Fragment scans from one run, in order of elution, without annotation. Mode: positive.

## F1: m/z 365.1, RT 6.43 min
122.3, int 15;
174.5, int 10;
215.1, int 9;
226.9, int 9;
237.5, int 10;
246.8, int 7;
264.1, int 14;
274.9, int 13;
316.0, int 9;
324.9, int 12;
337.6, int 17;
345.2, int 6;
365.1, int 100;
365.2, int 10;
365.3, int 7

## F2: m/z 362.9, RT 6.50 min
159.0, int 63;
185.5, int 94;
185.6, int 77;
194.1, int 69;
227.0, int 76;
227.8, int 89;
249.2, int 89;
257.9, int 76;
263.1, int 69;
277.2, int 60;
290.8, int 52;
292.2, int 63;
306.8, int 61;
342.2, int 100;
344.2, int 56;
360.3, int 60;
361.0, int 35;
361.1, int 63;
361.2, int 42;
361.2, int 87

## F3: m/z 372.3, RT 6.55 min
89.3, int 44;
97.1, int 36;
113.6, int 31;
150.1, int 31;
194.9, int 47;
211.2, int 44;
223.2, int 43;
228.2, int 39;
230.4, int 40;
242.6, int 55;
245.1, int 49;
254.2, int 43;
279.1, int 34;
283.3, int 55;
283.3, int 55;
284.3, int 56;
305.9, int 36;
307.5, int 48;
322.8, int 56;
327.3, int 59;
331.2, int 44;
336.3, int 31;
336.7, int 49;
337.3, int 51;
337.4, int 62;
338.3, int 43;
350.7, int 61;
354.3, int 46;
354.4, int 40;
355.3, int 43;
355.3, int 55;
365.2, int 43;
370.3, int 32;
370.8, int 39;
372.3, int 47;
372.3, int 100

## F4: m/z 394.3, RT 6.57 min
109.9, int 2;
122.0, int 8;
156.5, int 2;
210.6, int 2;
223.1, int 8;
241.2, int 6;
242.9, int 7;
260.9, int 8;
281.1, int 7;
282.2, int 7;
283.9, int 7;
284.9, int 6;
305.1, int 6;
314.9, int 4;
314.9, int 4;
316.9, int 7;
321.5, int 9;
323.0, int 9;
324.9, int 10;
347.5, int 7;
349.7, int 4;
350.9, int 7;
357.6, int 7;
366.4, int 7;
372.2, int 8;
372.3, int 4;
375.6, int 3;
380.3, int 2;
392.2, int 7;
392.3, int 16;
394.2, int 4;
394.3, int 6;
394.3, int 100;
394.4, int 7;
394.7, int 2

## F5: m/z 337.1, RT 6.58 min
161.2, int 12;
168.7, int 18;
192.9, int 12;
197.0, int 15;
206.8, int 8;
226.2, int 13;
251.7, int 13;
313.2, int 13;
318.0, int 9;
335.2, int 16;
337.1, int 100;
337.2, int 18;
337.4, int 7

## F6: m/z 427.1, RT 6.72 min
99.1, int 5;
125.8, int 10;
184.5, int 11;
231.1, int 16;
237.3, int 8;
288.9, int 10;
289.9, int 4;
324.3, int 15;
377.5, int 16;
414.3, int 16;
420.6, int 14;
420.9, int 4;
421.9, int 13;
427.1, int 100;
427.1, int 4;
427.3, int 13

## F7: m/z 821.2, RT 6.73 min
91.8, int 10;
123.4, int 12;
137.0, int 11;
142.4, int 15;
159.0, int 8;
211.0, int 16;
212.0, int 15;
212.0, int 5;
240.2, int 11;
272.0, int 15;
285.0, int 13;
286.0, int 12;
287.0, int 8;
294.9, int 13;
305.2, int 20;
380.6, int 9;
393.2, int 12;
411.1, int 10;
412.1, int 18;
429.2, int 20;
433.1, int 100;
434.1, int 30;
434.1, int 12;
434.2, int 11;
435.1, int 22;
437.1, int 12;
440.1, int 4;
449.0, int 13;
482.9, int 9;
507.1, int 10;
508.1, int 11;
541.1, int 10;
629.2, int 9;
642.4, int 11;
712.0, int 5

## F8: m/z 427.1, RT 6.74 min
179.1, int 11;
185.1, int 10;
226.3, int 13;
228.4, int 16;
288.9, int 12;
291.9, int 5;
298.7, int 6;
324.3, int 12;
324.3, int 23;
352.0, int 16;
380.1, int 15;
397.8, int 17;
408.2, int 16;
425.2, int 9;
425.3, int 13;
427.1, int 100;
427.2, int 3

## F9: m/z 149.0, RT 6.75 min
117.0, int 20;
119.1, int 39;
124.0, int 100;
130.0, int 40;
131.9, int 42;
132.0, int 44;
134.0, int 78;
147.0, int 30;
147.0, int 11;
149.0, int 27;
149.0, int 34;
149.1, int 41

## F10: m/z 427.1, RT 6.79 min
223.0, int 33;
227.0, int 23;
228.7, int 24;
288.9, int 29;
352.1, int 16;
373.1, int 26;
384.5, int 22;
425.3, int 15;
425.4, int 28;
427.1, int 100;
427.3, int 27

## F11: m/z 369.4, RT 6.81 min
124.6, int 8;
124.7, int 2;
130.9, int 3;
165.2, int 8;
192.3, int 9;
209.0, int 3;
228.0, int 4;
254.6, int 9;
267.3, int 3;
268.3, int 7;
270.0, int 7;
271.8, int 4;
272.3, int 11;
280.7, int 4;
289.1, int 10;
296.0, int 10;
307.2, int 10;
316.5, int 5;
324.3, int 3;
324.3, int 13;
324.4, int 6;
325.3, int 8;
326.0, int 6;
327.2, int 8;
328.6, int 3;
367.1, int 10;
367.3, int 10;
369.1, int 5;
369.3, int 5;
369.4, int 100;
369.6, int 9

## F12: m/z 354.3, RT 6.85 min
129.1, int 84;
166.1, int 38;
214.2, int 8;
229.1, int 42;
271.4, int 34;
276.9, int 42;
288.9, int 34;
289.1, int 17;
293.2, int 52;
295.3, int 41;
313.3, int 32;
329.1, int 42;
331.2, int 9;
331.3, int 100;
332.3, int 19;
338.3, int 44;
354.2, int 24;
354.3, int 25;
354.3, int 39

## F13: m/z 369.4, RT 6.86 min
84.2, int 5;
112.6, int 8;
121.5, int 5;
129.1, int 6;
173.1, int 6;
174.7, int 8;
180.5, int 6;
199.5, int 8;
199.8, int 5;
211.7, int 9;
221.2, int 6;
231.0, int 4;
245.1, int 7;
246.0, int 5;
259.7, int 8;
268.9, int 6;
270.0, int 7;
273.9, int 5;
276.3, int 9;
287.7, int 5;
298.2, int 9;
301.2, int 6;
302.2, int 4;
308.4, int 5;
322.1, int 5;
324.3, int 8;
327.2, int 5;
335.3, int 5;
354.3, int 7;
355.1, int 5;
357.1, int 7;
362.0, int 6;
367.2, int 7;
367.3, int 4;
367.3, int 6;
369.4, int 100

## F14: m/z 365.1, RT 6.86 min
76.3, int 13;
136.2, int 9;
154.0, int 12;
199.9, int 6;
210.8, int 7;
227.0, int 8;
279.1, int 6;
290.1, int 10;
309.2, int 9;
349.2, int 9;
363.2, int 3;
363.2, int 7;
364.7, int 8;
365.1, int 100;
365.4, int 3

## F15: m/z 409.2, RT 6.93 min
107.0, int 30;
108.5, int 29;
114.0, int 19;
163.7, int 6;
195.0, int 21;
225.0, int 27;
225.7, int 9;
233.2, int 25;
234.0, int 23;
248.4, int 21;
251.5, int 18;
255.0, int 31;
287.9, int 11;
292.6, int 22;
294.9, int 20;
341.2, int 26;
343.9, int 7;
350.2, int 13;
370.2, int 18;
373.4, int 15;
385.2, int 25;
397.5, int 6;
400.4, int 18;
405.7, int 18;
405.7, int 13;
409.2, int 100

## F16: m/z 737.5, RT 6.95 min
122.4, int 21;
219.0, int 22;
222.4, int 2;
235.1, int 14;
252.9, int 31;
252.9, int 20;
337.3, int 13;
390.9, int 16;
407.2, int 13;
409.2, int 19;
422.3, int 21;
516.3, int 18;
533.1, int 13;
600.0, int 11;
600.9, int 13;
601.2, int 16;
602.9, int 15;
622.7, int 18;
623.7, int 11;
647.8, int 37;
691.8, int 14;
694.9, int 13;
697.5, int 18;
702.9, int 13;
729.2, int 22;
731.3, int 8;
734.5, int 12;
735.7, int 9;
737.2, int 7;
737.4, int 17;
737.5, int 100;
737.7, int 11

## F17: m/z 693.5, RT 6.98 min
93.0, int 24;
135.1, int 12;
135.5, int 33;
159.0, int 30;
174.9, int 17;
213.0, int 21;
218.1, int 25;
227.0, int 30;
245.1, int 33;
288.9, int 37;
289.1, int 24;
296.9, int 26;
363.3, int 27;
365.1, int 60;
380.1, int 25;
386.3, int 22;
420.9, int 27;
424.9, int 32;
436.9, int 23;
475.1, int 21;
489.9, int 26;
555.8, int 32;
588.1, int 21;
590.0, int 19;
665.5, int 25;
686.2, int 13;
693.4, int 20;
693.5, int 100;
693.6, int 7;
693.8, int 4

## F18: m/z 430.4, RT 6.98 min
129.1, int 26;
181.9, int 4;
217.2, int 28;
226.9, int 25;
228.0, int 20;
231.0, int 22;
239.9, int 20;
270.0, int 23;
296.1, int 24;
311.3, int 100;
312.3, int 25;
314.3, int 13;
319.2, int 19;
362.9, int 16;
367.3, int 29;
375.2, int 29;
382.3, int 17;
388.3, int 22;
401.3, int 37;
405.3, int 23;
409.3, int 18;
414.3, int 14;
428.1, int 14;
430.3, int 6;
430.4, int 56

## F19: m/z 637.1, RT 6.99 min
109.0, int 15;
136.4, int 21;
159.0, int 23;
159.1, int 19;
226.9, int 24;
270.0, int 26;
281.2, int 18;
316.9, int 27;
337.1, int 8;
344.8, int 9;
365.1, int 14;
447.9, int 19;
474.9, int 13;
483.8, int 34;
498.9, int 19;
499.1, int 12;
500.0, int 7;
502.9, int 25;
523.3, int 13;
530.2, int 24;
552.3, int 16;
563.9, int 17;
566.9, int 16;
567.9, int 18;
570.9, int 6;
571.7, int 8;
592.3, int 26;
594.8, int 19;
613.6, int 4;
621.4, int 20;
634.9, int 18;
635.4, int 21;
635.5, int 16;
637.1, int 100;
637.3, int 15;
637.5, int 16

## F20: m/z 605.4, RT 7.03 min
227.0, int 17;
237.1, int 20;
278.2, int 15;
350.6, int 15;
385.1, int 9;
385.2, int 13;
390.6, int 8;
407.2, int 21;
434.3, int 13;
476.9, int 13;
483.2, int 11;
566.9, int 15;
594.9, int 16;
603.4, int 19;
605.3, int 34;
605.4, int 100

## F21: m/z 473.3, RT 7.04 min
127.9, int 4;
135.6, int 7;
174.4, int 5;
183.2, int 4;
202.0, int 5;
213.9, int 7;
226.9, int 8;
249.9, int 4;
252.0, int 5;
256.9, int 5;
257.4, int 6;
264.2, int 5;
271.0, int 5;
279.6, int 8;
284.2, int 7;
287.9, int 9;
291.4, int 5;
292.7, int 8;
303.4, int 7;
318.2, int 4;
331.2, int 7;
363.6, int 6;
365.1, int 5;
374.8, int 5;
395.0, int 8;
395.5, int 9;
397.3, int 5;
401.9, int 8;
427.0, int 4;
431.5, int 4;
444.9, int 8;
469.9, int 4;
470.2, int 5;
471.7, int 6;
473.3, int 5;
473.3, int 100

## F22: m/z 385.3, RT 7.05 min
117.1, int 7;
121.0, int 16;
159.9, int 12;
187.5, int 8;
191.0, int 8;
213.9, int 9;
223.1, int 15;
252.9, int 9;
268.3, int 4;
281.9, int 8;
309.4, int 9;
313.6, int 13;
314.8, int 15;
316.2, int 10;
382.0, int 8;
383.2, int 6;
385.2, int 10;
385.2, int 4;
385.3, int 100;
385.5, int 3

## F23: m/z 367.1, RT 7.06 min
76.1, int 5;
87.6, int 8;
133.1, int 20;
137.1, int 14;
159.0, int 14;
171.5, int 19;
193.2, int 23;
211.0, int 18;
264.9, int 15;
301.1, int 24;
321.1, int 22;
324.1, int 13;
324.3, int 31;
325.2, int 14;
325.3, int 19;
333.3, int 9;
339.4, int 20;
350.3, int 16;
352.2, int 19;
364.1, int 11;
364.4, int 15;
365.0, int 17;
365.1, int 100;
365.2, int 5;
367.1, int 32;
367.3, int 15;
367.3, int 12;
367.4, int 4

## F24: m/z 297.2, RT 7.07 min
85.5, int 8;
102.1, int 6;
112.1, int 10;
115.0, int 2;
145.0, int 9;
149.5, int 10;
201.1, int 5;
206.0, int 4;
211.2, int 9;
217.6, int 8;
232.9, int 5;
261.0, int 8;
266.7, int 3;
279.2, int 4;
282.8, int 8;
295.1, int 7;
295.2, int 13;
297.2, int 100

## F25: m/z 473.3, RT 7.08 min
151.2, int 11;
172.9, int 10;
185.0, int 15;
218.2, int 16;
235.1, int 14;
292.9, int 13;
305.2, int 14;
320.9, int 13;
338.9, int 14;
408.9, int 7;
438.3, int 18;
439.0, int 18;
471.2, int 2;
471.2, int 12;
471.2, int 9;
473.2, int 16;
473.3, int 100

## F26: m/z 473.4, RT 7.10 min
114.6, int 10;
159.0, int 30;
185.6, int 30;
196.9, int 26;
200.4, int 4;
212.9, int 31;
266.9, int 31;
313.2, int 45;
317.9, int 23;
337.1, int 29;
337.7, int 57;
339.0, int 12;
365.1, int 33;
387.8, int 16;
397.4, int 30;
401.2, int 21;
408.8, int 18;
427.2, int 29;
429.1, int 23;
460.1, int 33;
467.0, int 22;
471.3, int 14;
471.3, int 13;
473.3, int 100;
473.4, int 15;
473.4, int 35;
473.5, int 22

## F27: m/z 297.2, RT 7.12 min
120.4, int 7;
151.1, int 6;
159.0, int 6;
163.0, int 1;
175.0, int 4;
200.8, int 9;
205.1, int 7;
213.8, int 6;
216.7, int 6;
231.6, int 5;
232.1, int 6;
233.3, int 8;
257.1, int 6;
257.2, int 5;
257.2, int 3;
270.5, int 2;
271.1, int 5;
297.1, int 5;
297.2, int 6;
297.2, int 100;
297.3, int 6

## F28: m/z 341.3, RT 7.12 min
85.5, int 17;
86.2, int 18;
89.7, int 12;
105.0, int 17;
106.0, int 12;
163.1, int 10;
224.1, int 8;
301.2, int 16;
301.7, int 12;
305.2, int 10;
320.1, int 13;
331.0, int 14;
338.9, int 14;
339.3, int 11;
341.3, int 100

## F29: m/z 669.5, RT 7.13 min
115.0, int 11;
195.4, int 26;
207.4, int 88;
216.9, int 84;
218.0, int 81;
227.0, int 86;
228.0, int 100;
229.4, int 35;
243.9, int 67;
254.0, int 63;
270.8, int 74;
283.3, int 47;
309.4, int 79;
326.9, int 46;
335.2, int 68;
337.1, int 82;
362.9, int 70;
400.9, int 77;
430.9, int 65;
438.8, int 61;
506.8, int 72;
508.9, int 56;
538.7, int 46;
556.8, int 61;
575.0, int 53;
636.9, int 51;
640.6, int 32;
649.4, int 49;
667.0, int 47;
667.6, int 14;
669.3, int 21;
669.5, int 40;
669.6, int 70;
669.6, int 67

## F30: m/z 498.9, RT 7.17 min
121.7, int 31;
133.8, int 11;
159.0, int 25;
227.0, int 35;
238.9, int 8;
294.9, int 35;
317.0, int 19;
330.0, int 31;
362.9, int 25;
365.1, int 30;
369.3, int 23;
386.9, int 25;
418.1, int 30;
430.9, int 29;
438.7, int 28;
452.9, int 19;
453.8, int 30;
459.2, int 28;
463.1, int 23;
475.3, int 24;
481.8, int 26;
496.8, int 27;
496.8, int 29;
497.3, int 100;
498.9, int 40;
499.1, int 32;
499.2, int 26

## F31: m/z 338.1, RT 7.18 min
105.1, int 51;
140.8, int 57;
180.5, int 69;
197.7, int 59;
225.1, int 71;
237.9, int 14;
239.2, int 50;
262.9, int 33;
277.2, int 54;
290.7, int 69;
298.0, int 77;
303.3, int 43;
313.2, int 41;
319.3, int 64;
335.3, int 23;
336.2, int 50;
336.3, int 37;
336.3, int 57;
338.0, int 27;
338.0, int 63;
338.1, int 100;
338.2, int 23;
338.3, int 49

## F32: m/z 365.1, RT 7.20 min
88.6, int 12;
139.8, int 12;
159.0, int 18;
161.2, int 9;
183.8, int 9;
186.7, int 21;
233.3, int 20;
235.8, int 11;
251.1, int 9;
256.3, int 10;
277.6, int 20;
293.2, int 12;
317.4, int 15;
322.1, int 16;
325.9, int 14;
362.2, int 12;
365.1, int 100;
365.2, int 21;
365.3, int 16

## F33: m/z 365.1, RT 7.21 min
93.3, int 15;
150.0, int 13;
159.0, int 15;
227.0, int 12;
236.1, int 23;
250.9, int 14;
349.0, int 18;
356.6, int 7;
363.1, int 17;
363.2, int 8;
363.2, int 12;
363.3, int 13;
365.1, int 100;
365.3, int 8;
365.4, int 5

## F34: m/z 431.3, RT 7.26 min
130.2, int 28;
159.0, int 20;
200.2, int 23;
227.0, int 100;
229.1, int 10;
268.3, int 28;
294.9, int 26;
295.7, int 25;
304.1, int 18;
342.6, int 26;
345.2, int 27;
362.9, int 28;
384.0, int 13;
397.2, int 26;
413.4, int 29;
414.2, int 24;
415.0, int 14;
429.1, int 14;
429.1, int 13;
429.3, int 26;
429.3, int 51;
430.9, int 28;
431.1, int 23;
431.3, int 38

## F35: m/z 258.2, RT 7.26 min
77.6, int 49;
95.1, int 63;
114.4, int 32;
161.9, int 59;
174.0, int 57;
179.9, int 37;
215.1, int 43;
215.8, int 31;
216.1, int 19;
216.1, int 24;
216.3, int 12;
217.0, int 33;
217.1, int 40;
217.5, int 16;
219.0, int 36;
221.2, int 77;
222.9, int 53;
227.3, int 53;
229.7, int 33;
239.2, int 43;
255.0, int 31;
258.1, int 36;
258.2, int 100;
258.2, int 17

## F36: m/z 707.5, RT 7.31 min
154.3, int 17;
210.3, int 9;
220.9, int 12;
223.5, int 7;
252.9, int 12;
269.0, int 13;
296.9, int 16;
300.9, int 11;
356.2, int 10;
365.1, int 17;
375.2, int 8;
381.3, int 14;
386.8, int 8;
389.2, int 15;
398.9, int 8;
422.1, int 14;
468.8, int 9;
568.8, int 9;
636.8, int 10;
642.8, int 8;
702.4, int 10;
705.6, int 9;
707.2, int 6;
707.2, int 13;
707.4, int 11;
707.5, int 100;
707.6, int 3;
707.7, int 4

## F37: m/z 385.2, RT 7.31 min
200.9, int 20;
207.0, int 17;
227.0, int 17;
250.1, int 18;
275.2, int 19;
299.4, int 23;
317.7, int 6;
337.9, int 15;
343.2, int 13;
364.2, int 25;
382.3, int 12;
383.3, int 17;
383.3, int 26;
385.2, int 100;
385.3, int 23

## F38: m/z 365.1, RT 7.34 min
93.0, int 14;
175.5, int 17;
216.2, int 10;
216.9, int 16;
226.9, int 9;
270.6, int 8;
294.9, int 10;
300.1, int 14;
304.3, int 8;
320.9, int 12;
338.9, int 19;
347.2, int 9;
350.3, int 14;
361.3, int 14;
363.2, int 17;
364.8, int 9;
364.9, int 11;
365.1, int 15;
365.1, int 100;
365.2, int 10;
365.4, int 11

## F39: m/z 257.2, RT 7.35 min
86.6, int 16;
111.1, int 17;
131.9, int 3;
219.1, int 16;
225.1, int 14;
239.1, int 14;
255.1, int 21;
256.9, int 3;
257.2, int 100;
257.2, int 16

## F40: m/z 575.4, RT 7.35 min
86.9, int 17;
118.6, int 16;
143.4, int 12;
306.9, int 10;
374.9, int 13;
391.2, int 11;
465.4, int 9;
504.8, int 15;
562.4, int 6;
573.4, int 14;
575.4, int 100;
575.6, int 7

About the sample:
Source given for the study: Homo sapiens
Acquired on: maXis
Preparation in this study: Moist swabs (50% ethanol), extracted in ethanol-water (1:1); reverse-phase C18 LC, ESI positive, Bruker maXis Impact MS/MS.
Study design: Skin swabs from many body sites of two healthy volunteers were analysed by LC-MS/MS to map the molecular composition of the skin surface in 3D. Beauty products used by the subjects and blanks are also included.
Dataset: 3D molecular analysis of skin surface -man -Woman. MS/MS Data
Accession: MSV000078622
